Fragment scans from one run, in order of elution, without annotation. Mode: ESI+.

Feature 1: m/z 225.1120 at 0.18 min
57.0701 0.36 / 67.0543 0.47 / 69.0699 0.76 / 81.0698 0.77 / 83.0854 0.51 / 93.0698 0.35 / 95.0490 0.34 / 95.0854 1.00 / 97.1011 0.49 / 107.0853 0.36 / 109.1010 0.74 / 119.0853 0.35 / 123.0438 0.54 / 123.1168 0.36 / 133.1010 0.40 / 135.0440 0.48 / 147.1166 0.37 / 165.0908 0.38 / 189.1633 0.67 / 207.1015 0.35 / 207.1739 0.42 / 225.1096 0.62

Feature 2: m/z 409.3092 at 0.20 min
55.0543 0.12 / 57.0702 0.33 / 67.0543 0.12 / 69.0699 1.00 / 81.0699 0.30 / 83.0853 0.52 / 85.0647 0.14 / 93.0699 0.12 / 95.0856 0.46 / 97.1014 0.28 / 105.0700 0.11 / 107.0854 0.25 / 109.1009 0.44 / 121.1012 0.25 / 135.1169 0.12 / 214.1079 0.11 / 267.1739 0.23 / 285.1846 0.12 / 321.2563 0.12 / 349.2520 0.63 / 392.2595 0.23 / 409.3128 0.66

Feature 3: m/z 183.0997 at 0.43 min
72.9370 0.03 / 84.0556 0.04 / 90.9476 0.01 / 95.0490 0.01 / 111.0439 0.02 / 113.9636 0.18 / 123.0439 0.04 / 123.0801 0.01 / 125.0596 0.03 / 131.9741 0.06 / 139.0750 0.04 / 141.0545 0.02 / 141.9585 0.05 / 151.0725 1.00 / 152.0775 0.03 / 153.0881 0.05 / 159.9689 0.05 / 165.0907 0.03 / 166.0494 0.01 / 166.0851 0.01 / 167.0701 0.02 / 183.1012 0.27

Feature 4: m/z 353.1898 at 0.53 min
139.0725 1.00 / 140.0760 0.02 / 151.0725 0.86 / 152.0755 0.02 / 153.0878 0.04 / 163.0723 0.03 / 165.0878 0.01 / 171.0987 0.19 / 172.1021 0.01 / 183.0987 0.28 / 184.1016 0.01 / 195.0985 0.03 / 289.1381 0.02 / 321.1632 0.01

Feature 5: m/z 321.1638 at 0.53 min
123.0438 0.02 / 127.0724 0.02 / 139.0725 0.42 / 145.1009 0.01 / 151.0725 1.00 / 152.0773 0.03 / 153.0883 0.02 / 163.1116 0.02 / 171.0990 0.02 / 183.0987 0.42 / 184.1030 0.01 / 189.9796 0.02 / 196.0599 0.02 / 207.9900 0.01 / 257.0441 0.07 / 257.0802 0.02 / 258.0059 0.04 / 275.0552 0.05 / 281.0220 0.03 / 285.1474 0.02 / 303.1589 0.02 / 321.1682 0.03

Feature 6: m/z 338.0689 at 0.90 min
118.0649 0.04 / 130.0650 0.04 / 146.0599 0.07 / 158.0599 0.10 / 163.0862 0.05 / 175.0865 0.05 / 176.0703 0.08 / 184.1694 0.17 / 196.9767 0.03 / 206.0366 0.08 / 212.9718 0.12 / 219.0314 0.06 / 226.9509 0.18 / 230.9820 0.06 / 240.9665 0.43 / 255.0083 0.09 / 258.9773 0.07 / 273.0191 1.00 / 274.0224 0.06 / 285.0189 0.63 / 286.0220 0.05 / 303.0295 0.17

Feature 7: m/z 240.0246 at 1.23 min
57.0701 0.04 / 81.0697 0.02 / 89.0596 0.04 / 95.0854 0.03 / 111.0805 0.02 / 115.0388 0.02 / 125.0232 0.05 / 125.0597 0.05 / 139.0388 0.05 / 139.0751 0.03 / 142.0497 0.05 / 153.0908 0.13 / 154.0943 0.02 / 163.0864 0.04 / 180.1012 0.04 / 181.0847 0.07 / 195.1223 0.03 / 196.0343 0.08 / 198.1122 1.00 / 199.1156 0.17 / 221.0801 0.04 / 223.1079 0.03

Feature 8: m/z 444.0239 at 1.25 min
98.9899 0.05 / 110.0598 0.08 / 134.0598 0.72 / 180.9818 0.10 / 194.9610 0.28 / 222.9930 0.47 / 223.9993 0.68 / 241.0021 0.09 / 242.0096 0.09 / 266.9817 0.11 / 267.9921 0.06 / 272.0232 0.57 / 273.0302 0.29 / 296.0243 1.00 / 297.0294 0.48 / 307.9317 0.07 / 314.0357 0.36 / 315.0406 0.07 / 359.0862 0.06

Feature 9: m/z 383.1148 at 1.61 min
69.9777 0.17 / 93.1155 0.03 / 118.0645 0.04 / 121.0672 0.03 / 130.0654 0.03 / 151.0726 0.06 / 180.0376 0.02 / 185.2389 0.03 / 190.0865 0.04 / 229.1564 0.03 / 247.0205 0.03 / 259.0217 0.13 / 289.0314 0.90 / 290.0361 0.18 / 291.0294 0.13 / 301.0309 1.00 / 302.0346 0.33 / 303.0292 0.22 / 319.0432 0.14 / 337.0740 0.19 / 360.2486 0.03 / 371.0592 0.03

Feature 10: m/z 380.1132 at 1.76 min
81.0698 0.04 / 118.0655 0.03 / 123.0436 0.04 / 130.0649 0.08 / 172.0757 0.03 / 178.0411 0.09 / 189.1637 0.03 / 190.0865 0.09 / 220.0508 0.03 / 233.0463 0.03 / 245.0236 0.12 / 257.0238 0.23 / 258.0076 0.04 / 263.0576 0.03 / 269.0231 0.03 / 287.0345 1.00 / 288.0382 0.10 / 299.0345 0.99 / 300.0377 0.12 / 317.0438 0.12 / 335.0556 0.05 / 358.0675 0.03

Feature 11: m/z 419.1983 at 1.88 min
107.8700 0.04 / 134.0967 0.06 / 188.0515 0.03 / 205.0802 0.75 / 237.1065 0.23 / 249.1068 1.00 / 250.1087 0.06 / 419.1964 0.16

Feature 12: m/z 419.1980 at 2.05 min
63.0670 0.01 / 69.9761 0.02 / 69.9802 0.07 / 103.0722 0.01 / 139.0725 0.01 / 149.0231 0.02 / 155.8948 0.01 / 161.0546 0.03 / 180.1675 0.01 / 193.0805 0.03 / 205.0806 0.78 / 206.0837 0.02 / 237.1066 0.21 / 249.1066 1.00 / 250.1085 0.06 / 298.1993 0.02 / 419.1983 0.16

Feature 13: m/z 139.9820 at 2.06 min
56.9650 0.02 / 67.0543 0.02 / 74.0963 0.04 / 79.0541 0.02 / 80.0493 0.02 / 80.9449 0.10 / 81.0334 0.02 / 81.0697 0.02 / 83.0490 0.03 / 93.0698 0.04 / 94.0651 0.02 / 95.0489 0.04 / 95.0855 0.05 / 97.0647 0.06 / 98.9553 0.05 / 111.0441 0.02 / 115.9699 0.04 / 116.9660 1.00 / 117.9658 0.05 / 121.0283 0.06 / 121.0473 0.03 / 139.9820 0.67

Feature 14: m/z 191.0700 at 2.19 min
116.9660 0.05 / 120.0805 0.03 / 121.0841 0.01 / 131.0850 0.01 / 139.9819 0.09 / 140.9818 0.01 / 145.1010 0.01 / 149.0231 0.01 / 149.0599 0.01 / 150.0911 0.01 / 151.0387 0.01 / 154.9689 0.01 / 163.0385 0.01 / 163.0746 0.01 / 167.9767 0.19 / 168.9771 0.01 / 173.0705 0.02 / 174.0546 0.07 / 191.0699 1.00

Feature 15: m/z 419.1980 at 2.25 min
148.0620 0.01 / 161.0545 0.06 / 193.0808 0.04 / 205.0805 0.36 / 237.1070 0.10 / 249.1067 1.00 / 250.1107 0.05 / 419.1985 0.16

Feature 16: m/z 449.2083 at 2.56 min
67.0544 0.02 / 136.0619 0.03 / 155.8133 0.02 / 161.0544 0.12 / 173.0547 0.21 / 193.0804 0.02 / 205.0809 0.42 / 217.0802 0.25 / 229.0379 0.03 / 229.9350 0.02 / 237.1069 0.20 / 249.1068 1.00 / 250.1089 0.05 / 270.7861 0.02 / 272.0800 0.02 / 279.1167 0.25 / 355.1444 0.03 / 387.1720 0.60 / 388.1735 0.04 / 419.1975 0.12 / 449.2100 0.03

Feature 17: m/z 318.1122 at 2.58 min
102.0912 0.12 / 103.0946 0.05 / 121.0282 0.01 / 123.1168 0.03 / 124.1198 0.01 / 139.0389 0.01 / 139.0726 0.20 / 151.0726 0.04 / 163.0752 0.01 / 181.0856 0.03 / 211.0637 0.03 / 229.0748 0.03 / 236.0593 0.03 / 253.0382 0.02 / 254.0441 0.01 / 254.0694 0.12 / 272.0801 1.00 / 273.0834 0.07 / 278.0499 0.08 / 290.0906 0.27 / 291.0939 0.01 / 295.0954 0.10

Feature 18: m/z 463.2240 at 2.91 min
175.0694 0.01 / 205.0805 0.23 / 237.1065 0.10 / 249.1066 1.00 / 250.1098 0.06 / 281.1333 0.01 / 293.1328 0.01 / 463.2219 0.15

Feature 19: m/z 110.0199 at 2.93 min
53.0389 0.01 / 55.0545 0.02 / 67.0543 0.06 / 68.9932 0.01 / 72.9369 0.02 / 77.9986 0.09 / 81.0697 0.02 / 82.0651 0.02 / 83.0490 0.02 / 86.0063 0.02 / 87.0039 1.00 / 88.0042 0.01 / 90.9474 0.01 / 92.0492 0.02 / 96.0091 0.11 / 99.0136 0.02 / 110.0198 0.02

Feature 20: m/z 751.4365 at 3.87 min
247.1664 0.27 / 248.1697 0.02 / 387.2132 1.00 / 388.2167 0.13

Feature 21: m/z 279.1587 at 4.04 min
67.0543 0.54 / 69.0699 0.24 / 81.0698 0.77 / 93.0698 0.25 / 95.0854 0.80 / 107.0854 0.23 / 109.1011 0.56 / 119.0854 0.21 / 121.1010 0.26 / 123.1168 0.27 / 145.1010 0.21 / 147.1166 0.24 / 149.0233 0.48 / 173.0960 0.31 / 173.1323 0.59 / 187.1478 0.23 / 197.1322 0.26 / 201.1272 0.56 / 215.1429 0.44 / 243.1381 0.27 / 261.1471 0.35 / 279.1569 1.00

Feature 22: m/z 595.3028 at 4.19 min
194.1173 0.01 / 249.1067 0.35 / 250.1093 0.02 / 261.1064 0.01 / 309.0696 0.02 / 337.1587 1.00 / 338.1616 0.07 / 369.1848 0.43 / 370.1866 0.03 / 595.3019 0.21

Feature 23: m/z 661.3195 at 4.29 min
139.0382 0.01 / 161.0567 0.01 / 178.0962 0.02 / 191.0677 0.08 / 192.0755 0.04 / 203.1063 0.02 / 243.0470 0.03 / 265.1068 0.02 / 301.1408 0.03 / 302.1476 0.02 / 315.1562 0.06 / 337.1234 0.02 / 367.1350 0.02 / 395.1305 0.61 / 396.1364 0.11 / 439.2458 0.01 / 457.2555 0.13 / 458.2578 0.02 / 477.2092 0.03 / 505.2031 0.04 / 643.3030 0.03 / 661.3177 1.00

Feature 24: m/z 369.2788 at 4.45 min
81.0698 0.40 / 93.0697 0.40 / 95.0854 0.51 / 105.0698 0.24 / 107.0854 0.43 / 109.1010 0.38 / 119.0854 0.28 / 121.1010 0.37 / 123.1167 0.18 / 133.1010 0.40 / 135.1167 0.27 / 137.0959 0.23 / 145.1010 0.24 / 147.1166 0.28 / 155.1063 0.17 / 159.1165 0.31 / 161.1322 0.28 / 173.1321 0.20 / 201.1634 0.25 / 229.1568 0.18 / 351.2677 0.38 / 369.2754 1.00

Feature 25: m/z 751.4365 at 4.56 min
247.1664 0.26 / 248.1700 0.02 / 387.2133 1.00 / 388.2168 0.13

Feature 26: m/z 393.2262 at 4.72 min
71.0854 0.12 / 81.0698 0.18 / 93.0698 0.10 / 95.0854 0.17 / 107.0853 0.14 / 109.1012 0.13 / 119.0853 0.12 / 121.1011 0.10 / 133.1011 0.09 / 145.1010 0.12 / 149.0231 0.47 / 150.0265 0.30 / 151.0385 0.12 / 159.1163 0.10 / 161.0957 0.09 / 271.1325 0.40 / 289.1432 0.13 / 339.1949 0.27 / 357.2052 0.46 / 359.1860 0.12 / 375.2156 0.45 / 393.2242 1.00

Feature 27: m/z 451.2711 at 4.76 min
69.0699 0.33 / 81.0698 0.87 / 85.0646 0.48 / 93.0698 0.72 / 95.0854 0.85 / 105.0698 0.48 / 107.0854 0.76 / 109.1010 0.63 / 111.0802 0.48 / 119.0854 0.59 / 121.1010 0.63 / 123.1166 0.37 / 133.1009 0.60 / 135.1166 0.55 / 145.1008 0.36 / 147.1164 0.51 / 159.1165 0.46 / 161.1322 0.69 / 177.0891 0.38 / 415.2476 0.79 / 433.2577 0.75 / 451.2652 1.00

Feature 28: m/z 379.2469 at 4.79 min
69.0699 0.24 / 81.0697 0.32 / 95.0489 0.63 / 95.0854 0.40 / 105.0698 0.24 / 107.0853 0.35 / 109.1011 0.55 / 119.0854 0.47 / 121.1010 0.64 / 123.0438 0.87 / 133.1011 0.36 / 145.1009 0.36 / 147.1166 0.36 / 155.0700 0.56 / 159.1164 0.24 / 187.1480 0.46 / 189.1635 0.77 / 225.1275 0.25 / 311.1997 0.36 / 343.2261 1.00 / 361.2392 0.52 / 379.2505 0.77

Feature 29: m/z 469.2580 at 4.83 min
69.0699 0.28 / 81.0698 0.34 / 93.0697 0.24 / 95.0854 0.37 / 99.0804 0.21 / 107.0854 0.36 / 109.1011 0.41 / 111.0803 0.23 / 121.1010 0.39 / 123.1167 0.31 / 133.1011 0.22 / 137.0959 0.23 / 173.0960 0.33 / 199.1115 0.24 / 253.1220 1.00 / 269.1176 0.23 / 281.1538 0.21 / 295.1325 0.92 / 415.2248 0.21 / 433.2362 0.28 / 451.2492 0.32 / 469.2624 0.68

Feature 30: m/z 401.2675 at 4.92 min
81.0698 0.73 / 93.0698 1.00 / 95.0854 0.98 / 105.0697 0.57 / 107.0854 0.77 / 109.1011 0.50 / 119.0854 0.69 / 121.1010 0.58 / 133.1010 0.58 / 135.1166 0.44 / 137.0959 0.59 / 145.1010 0.54 / 147.1165 0.59 / 157.1009 0.41 / 159.1165 0.56 / 161.1322 0.43 / 173.1321 0.36 / 201.1635 0.34 / 213.1633 0.42 / 365.2464 0.50 / 383.2575 0.72 / 401.2711 0.82

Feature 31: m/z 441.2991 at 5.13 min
69.0698 0.51 / 71.0491 0.22 / 71.0855 0.64 / 81.0697 0.24 / 83.0854 0.18 / 95.0854 0.21 / 107.0853 0.19 / 111.1166 1.00 / 121.1009 0.24 / 123.1166 0.15 / 139.1116 0.20 / 157.1218 0.16 / 163.1477 0.16 / 173.0959 0.15 / 175.1478 0.20 / 211.1114 0.17 / 249.1633 0.20 / 267.1737 0.17 / 387.2674 0.33 / 405.2783 0.28 / 423.2896 0.23 / 441.3033 0.64

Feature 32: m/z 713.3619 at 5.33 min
177.0880 0.04 / 207.0988 0.06 / 215.1285 0.01 / 261.1064 0.04 / 293.1342 0.02 / 305.1331 0.01 / 337.1588 1.00 / 338.1613 0.09 / 369.1846 0.44 / 370.1858 0.03 / 413.2108 0.04 / 629.3253 0.01 / 651.3281 0.31 / 652.3289 0.05 / 683.3533 0.15 / 684.3568 0.03 / 713.3541 0.02

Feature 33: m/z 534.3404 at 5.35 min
174.1486 0.01 / 431.2758 0.17 / 432.2790 0.03 / 447.2706 1.00 / 448.2739 0.14 / 475.2654 0.09 / 476.2697 0.01 / 534.3379 0.29

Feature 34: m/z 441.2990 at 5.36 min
69.0699 0.47 / 71.0491 1.00 / 71.0854 0.15 / 81.0697 0.28 / 83.0854 0.22 / 93.0698 0.14 / 95.0853 0.28 / 97.0646 0.16 / 107.0854 0.26 / 109.1010 0.14 / 121.1010 0.16 / 123.1166 0.23 / 157.1008 0.13 / 173.0957 0.18 / 187.1115 0.15 / 243.1372 0.13 / 265.1584 0.21 / 283.1686 0.21 / 299.1622 0.13 / 335.1996 0.15 / 405.2781 0.31 / 423.2892 0.45

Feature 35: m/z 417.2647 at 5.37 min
81.0698 0.71 / 93.0697 0.71 / 95.0490 0.43 / 95.0853 0.75 / 105.0697 0.51 / 107.0853 0.81 / 109.0646 0.44 / 109.1010 0.51 / 111.0802 0.71 / 113.0959 0.45 / 119.0853 0.71 / 121.1010 1.00 / 133.1010 0.49 / 135.1166 0.41 / 145.1011 0.44 / 147.1167 0.42 / 159.1167 0.54 / 161.1322 0.67 / 289.1794 0.47 / 381.2439 0.64 / 399.2541 0.90 / 417.2603 0.53

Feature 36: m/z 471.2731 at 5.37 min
69.0699 0.38 / 71.0491 0.30 / 71.0855 0.22 / 81.0698 0.59 / 83.0854 0.36 / 93.0698 0.25 / 95.0854 0.54 / 99.0803 0.21 / 107.0854 0.36 / 109.0647 0.21 / 109.1009 0.29 / 119.0854 0.28 / 121.1010 0.35 / 123.1165 0.40 / 127.0388 0.33 / 135.1165 0.34 / 161.1322 0.26 / 179.1428 0.22 / 229.1219 0.21 / 435.2513 0.30 / 453.2617 0.52 / 471.2779 1.00

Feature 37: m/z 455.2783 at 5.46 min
69.0699 0.25 / 71.0491 0.59 / 71.0855 0.21 / 81.0697 0.39 / 83.0854 0.21 / 95.0854 0.29 / 107.0854 0.25 / 109.1010 0.21 / 121.1010 0.19 / 123.1166 0.32 / 165.1272 0.23 / 189.0908 0.16 / 195.1011 0.16 / 225.1272 0.19 / 241.1221 0.20 / 243.1376 0.37 / 253.1220 0.29 / 271.1314 0.29 / 377.2469 0.15 / 419.2574 0.31 / 437.2679 0.54 / 455.2835 1.00

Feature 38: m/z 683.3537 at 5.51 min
337.1586 1.00 / 338.1613 0.08 / 369.1847 0.21 / 370.1872 0.02 / 683.3533 0.15

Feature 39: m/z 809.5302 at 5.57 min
81.0698 0.03 / 93.0697 0.02 / 95.0854 0.02 / 107.0853 0.03 / 109.1009 0.02 / 119.0852 0.02 / 121.1005 0.02 / 149.1324 0.02 / 159.0414 0.04 / 190.0596 0.05 / 191.0675 0.05 / 192.0750 0.02 / 379.2601 0.02 / 407.2545 0.68 / 408.2578 0.11 / 409.2693 0.04 / 423.2482 0.02 / 425.2652 0.50 / 426.2681 0.08 / 448.2804 0.03 / 466.2910 0.03 / 809.5296 1.00

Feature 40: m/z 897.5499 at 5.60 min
81.0699 0.01 / 107.0853 0.01 / 425.2653 1.00 / 426.2685 0.15 / 466.2919 0.07 / 467.2940 0.01 / 477.2620 0.03 / 494.2589 0.01 / 495.2706 0.77 / 496.2743 0.13

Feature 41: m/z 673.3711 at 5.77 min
177.0880 1.00 / 178.0921 0.04 / 207.0986 0.94 / 208.1018 0.05 / 225.1092 0.01 / 253.1404 0.05 / 269.1350 0.02 / 283.1508 0.43 / 284.1538 0.03 / 301.1614 0.09 / 329.1924 0.03 / 359.2031 0.01 / 377.2136 0.03

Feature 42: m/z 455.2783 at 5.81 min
69.0699 0.43 / 71.0491 0.97 / 71.0855 0.24 / 81.0698 0.59 / 83.0854 0.36 / 95.0854 0.40 / 107.0854 0.39 / 109.0647 0.32 / 109.1010 0.23 / 121.1010 0.29 / 123.1166 0.39 / 137.0595 0.84 / 189.0908 0.26 / 193.0857 0.22 / 211.1113 0.22 / 229.1220 0.23 / 241.1218 0.29 / 259.1323 0.24 / 279.1395 0.23 / 419.2567 0.32 / 437.2667 0.56 / 455.2815 1.00

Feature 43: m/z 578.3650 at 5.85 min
174.1485 0.01 / 415.2811 0.03 / 430.2618 0.01 / 431.2756 0.19 / 432.2792 0.02 / 459.2703 0.01 / 475.3020 0.15 / 476.3049 0.02 / 490.2842 0.03 / 491.2968 1.00 / 492.3000 0.14 / 519.2919 0.05 / 578.3651 0.26

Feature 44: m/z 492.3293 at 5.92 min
69.0689 0.01 / 81.0687 0.01 / 95.0842 0.02 / 105.0320 0.01 / 107.0842 0.01 / 131.0856 0.02 / 135.1152 0.01 / 174.1490 0.02 / 389.2653 0.21 / 390.2692 0.03 / 405.2602 1.00 / 406.2638 0.13 / 433.2578 0.01 / 451.2864 0.03 / 492.3295 0.57

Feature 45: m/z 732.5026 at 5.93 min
56.0498 0.02 / 60.0446 0.70 / 74.0600 0.02 / 81.0698 0.02 / 83.0854 0.02 / 90.0547 0.01 / 95.0854 0.02 / 97.1010 0.01 / 109.1008 0.01 / 177.0880 0.04 / 207.0987 0.04 / 252.2685 0.02 / 264.2685 0.03 / 265.2506 0.01 / 270.2789 0.03 / 282.2787 0.19 / 283.1508 0.02 / 283.2828 0.02 / 300.2892 0.22 / 301.2927 0.02 / 318.2996 1.00 / 319.3029 0.11

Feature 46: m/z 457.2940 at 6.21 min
69.0699 0.83 / 71.0491 0.92 / 81.0698 0.55 / 83.0854 0.60 / 93.0698 0.28 / 95.0854 0.69 / 107.0853 0.51 / 109.1011 0.31 / 119.0854 0.38 / 121.1011 0.30 / 123.1167 0.40 / 133.1010 0.29 / 135.1167 0.32 / 173.0960 0.28 / 189.0910 0.32 / 193.0858 1.00 / 219.1007 0.30 / 243.1375 0.35 / 395.2973 0.34 / 421.2729 0.59 / 439.2830 0.65 / 457.2910 0.69

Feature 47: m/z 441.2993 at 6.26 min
57.0701 0.16 / 59.0493 0.53 / 69.0699 0.54 / 71.0491 1.00 / 71.0855 0.14 / 81.0698 0.30 / 83.0854 0.29 / 95.0854 0.37 / 107.0854 0.29 / 109.1011 0.21 / 121.1010 0.19 / 123.1167 0.32 / 173.1535 0.15 / 189.0908 0.70 / 225.1272 0.14 / 265.1579 0.18 / 281.1534 0.21 / 283.1691 0.25 / 405.2785 0.27 / 423.2886 0.93 / 424.2919 0.17 / 441.3032 0.57

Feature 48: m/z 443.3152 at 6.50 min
57.0701 0.22 / 69.0699 0.60 / 71.0491 1.00 / 71.0855 0.48 / 81.0698 0.42 / 83.0855 0.32 / 89.0596 0.38 / 93.0698 0.25 / 95.0855 0.53 / 107.0854 0.32 / 109.1011 0.23 / 119.0854 0.34 / 121.1010 0.23 / 123.1166 0.27 / 133.1009 0.30 / 135.1171 0.20 / 161.0959 0.23 / 189.0907 0.19 / 283.1694 0.30 / 407.2947 0.23 / 425.3053 0.77 / 443.3184 0.88

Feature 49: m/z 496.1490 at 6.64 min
57.0701 0.01 / 89.0595 0.03 / 104.1069 0.02 / 133.0856 0.01 / 135.0802 0.03 / 184.0731 0.03 / 227.0828 0.04 / 236.1488 0.03 / 354.0622 1.00 / 355.0693 0.71 / 356.0733 0.06 / 375.1203 0.01 / 396.0964 0.04 / 411.0945 0.16 / 412.0984 0.02 / 427.1271 0.07 / 455.1224 0.37 / 456.1255 0.05

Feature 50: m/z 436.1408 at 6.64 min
55.0545 0.03 / 83.0490 0.03 / 111.0803 0.03 / 251.0698 0.04 / 306.0465 0.06 / 307.0956 0.10 / 308.0991 0.04 / 309.0699 0.02 / 321.1069 0.03 / 334.0922 0.04 / 335.0856 1.00 / 336.0888 0.32 / 336.1340 0.06 / 337.0916 0.03 / 337.1382 0.03 / 345.1056 0.02 / 347.1217 0.03 / 373.1011 0.07 / 374.1045 0.03 / 391.1120 0.03 / 393.1271 0.03 / 436.1412 0.05

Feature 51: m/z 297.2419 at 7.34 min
57.0701 0.32 / 67.0543 0.59 / 69.0699 0.53 / 71.0855 0.51 / 81.0698 1.00 / 83.0854 0.61 / 93.0698 0.46 / 95.0854 1.00 / 97.1011 0.35 / 99.0804 0.45 / 107.0854 0.57 / 109.1011 0.53 / 121.1011 0.95 / 123.1168 0.31 / 135.1167 0.73 / 149.1323 0.36 / 233.2262 0.74 / 243.2106 0.36 / 256.2632 0.57 / 261.2211 0.42 / 279.2315 0.90 / 297.2396 0.51

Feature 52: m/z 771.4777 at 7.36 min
81.0698 0.01 / 84.0806 0.01 / 95.0855 0.01 / 163.0363 0.04 / 184.0730 0.03 / 195.0028 0.03 / 229.1559 0.06 / 247.1661 0.01 / 306.2778 0.01 / 368.3516 0.01 / 369.2029 0.14 / 370.2058 0.02 / 387.2151 0.01 / 397.2339 0.01 / 407.2544 0.03 / 425.2654 0.13 / 426.2686 0.02 / 537.2806 0.01 / 603.4413 0.01 / 631.4316 0.50 / 632.4351 0.14 / 771.4781 1.00

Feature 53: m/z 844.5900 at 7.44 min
60.0810 0.01 / 144.1017 0.06 / 162.1122 0.02 / 200.1283 0.01 / 236.1489 1.00 / 237.1523 0.05 / 480.3676 0.19 / 481.3704 0.03 / 498.3781 0.47 / 499.3815 0.07 / 844.5903 0.22

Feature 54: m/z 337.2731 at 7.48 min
55.0545 0.30 / 57.0337 0.29 / 57.0701 0.13 / 67.0543 0.72 / 69.0699 0.62 / 79.0541 0.15 / 81.0698 1.00 / 83.0854 0.44 / 91.0541 0.12 / 93.0698 0.27 / 95.0854 0.90 / 97.1010 0.28 / 105.0697 0.10 / 107.0854 0.18 / 109.1010 0.48 / 119.0854 0.12 / 121.1010 0.19 / 123.1166 0.24 / 133.1010 0.15 / 135.1167 0.13 / 147.1166 0.13 / 263.2366 0.12

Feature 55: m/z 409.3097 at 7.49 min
69.0699 0.39 / 71.0855 0.71 / 81.0699 0.20 / 83.0854 0.19 / 85.0647 0.66 / 93.0698 0.14 / 95.0854 0.18 / 107.0854 0.18 / 109.1011 0.13 / 121.1010 0.11 / 123.1165 0.10 / 145.1011 0.10 / 155.1429 0.14 / 173.0959 1.00 / 267.1743 0.12 / 333.1505 0.11 / 335.1662 0.42 / 336.1689 0.12 / 373.2884 0.16 / 376.1924 0.16 / 391.3000 0.29 / 409.3128 1.00

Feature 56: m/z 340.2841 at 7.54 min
55.0545 0.08 / 60.0446 0.30 / 67.0543 0.08 / 69.0699 0.19 / 81.0698 0.17 / 83.0855 0.18 / 95.0854 0.21 / 97.1011 0.14 / 102.0912 0.07 / 109.1012 0.14 / 121.1009 0.08 / 123.1167 0.08 / 133.1010 0.06 / 135.1167 0.07 / 142.1590 0.10 / 147.1166 0.06 / 161.1323 0.06 / 263.2366 0.08 / 280.2632 0.45 / 283.2638 0.06 / 298.2736 0.27 / 340.2863 1.00

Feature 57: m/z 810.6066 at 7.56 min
58.0654 0.03 / 60.0810 0.02 / 144.1018 0.07 / 146.9816 0.02 / 162.1123 0.03 / 184.0730 0.02 / 236.1489 1.00 / 237.1523 0.06 / 480.3676 0.22 / 481.3713 0.03 / 498.3782 0.69 / 499.3815 0.11 / 810.6066 0.03

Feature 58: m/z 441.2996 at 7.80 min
57.0702 0.27 / 69.0699 1.00 / 81.0698 0.35 / 83.0855 0.43 / 85.0647 0.16 / 93.0698 0.17 / 95.0855 0.39 / 102.0915 0.24 / 107.0854 0.25 / 109.1010 0.30 / 121.1011 0.20 / 123.1167 0.26 / 133.1008 0.16 / 189.0909 0.17 / 201.1634 0.19 / 247.1326 0.61 / 283.2634 0.27 / 299.1640 0.28 / 340.3210 0.35 / 395.2945 0.17 / 423.2886 0.36 / 441.2964 0.83

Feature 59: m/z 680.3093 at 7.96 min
147.1166 0.07 / 189.1269 0.06 / 270.0419 0.09 / 288.0521 0.10 / 336.0757 0.09 / 364.0710 0.12 / 412.1562 0.35 / 421.1417 0.12 / 438.1440 0.22 / 440.1880 0.12 / 442.2029 0.10 / 447.1188 0.10 / 448.1264 0.07 / 453.1826 0.07 / 465.1310 1.00 / 466.1333 0.13 / 483.2056 0.06 / 485.2240 0.08 / 609.2603 0.79 / 610.2626 0.17 / 637.2915 0.27 / 680.3087 0.35

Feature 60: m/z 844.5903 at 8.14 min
60.0809 0.01 / 144.1017 0.05 / 162.1123 0.02 / 236.1489 1.00 / 237.1523 0.05 / 480.3676 0.19 / 481.3708 0.03 / 498.3781 0.45 / 499.3815 0.08 / 844.5901 0.24

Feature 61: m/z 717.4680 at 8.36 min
57.0700 0.02 / 69.0698 0.01 / 71.0854 0.02 / 81.0697 0.02 / 83.0854 0.01 / 95.0853 0.03 / 109.1010 0.01 / 282.2784 0.05 / 306.2784 0.34 / 307.2817 0.08 / 308.2939 0.12 / 313.2730 0.04 / 315.1922 0.22 / 316.1955 0.02 / 333.2026 1.00 / 334.2060 0.10 / 407.2545 0.10 / 408.2576 0.02 / 425.2651 0.05 / 575.5005 0.01 / 577.5179 0.04 / 717.4672 0.31

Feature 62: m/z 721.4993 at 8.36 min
57.0701 0.01 / 69.0699 0.01 / 81.0699 0.01 / 95.0854 0.01 / 107.0853 0.01 / 184.0733 0.02 / 306.2787 0.03 / 308.2932 0.03 / 309.2996 0.04 / 310.3048 0.02 / 319.2233 0.09 / 335.2180 0.06 / 336.2212 0.02 / 337.2342 1.00 / 338.2375 0.12 / 407.2546 0.93 / 408.2580 0.15 / 409.2696 0.02 / 448.2809 0.09 / 449.2842 0.02 / 579.5244 0.02 / 721.4979 0.58

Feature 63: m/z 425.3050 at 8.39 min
55.0545 0.09 / 57.0701 0.19 / 69.0699 1.00 / 81.0698 0.22 / 83.0854 0.30 / 85.0647 0.13 / 93.0698 0.09 / 95.0854 0.21 / 107.0854 0.18 / 109.1010 0.14 / 121.1009 0.12 / 123.1166 0.11 / 125.1323 0.09 / 133.1010 0.10 / 135.1166 0.10 / 147.1166 0.09 / 158.0598 0.22 / 163.1479 0.14 / 189.0908 0.21 / 283.1694 0.15 / 407.2933 0.28 / 425.3009 0.89

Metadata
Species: Alternaria
Mass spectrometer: Q Exactive
Sample: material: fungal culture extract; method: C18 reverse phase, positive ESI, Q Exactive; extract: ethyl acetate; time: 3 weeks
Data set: Chemical and Genetic Fungal Diversity
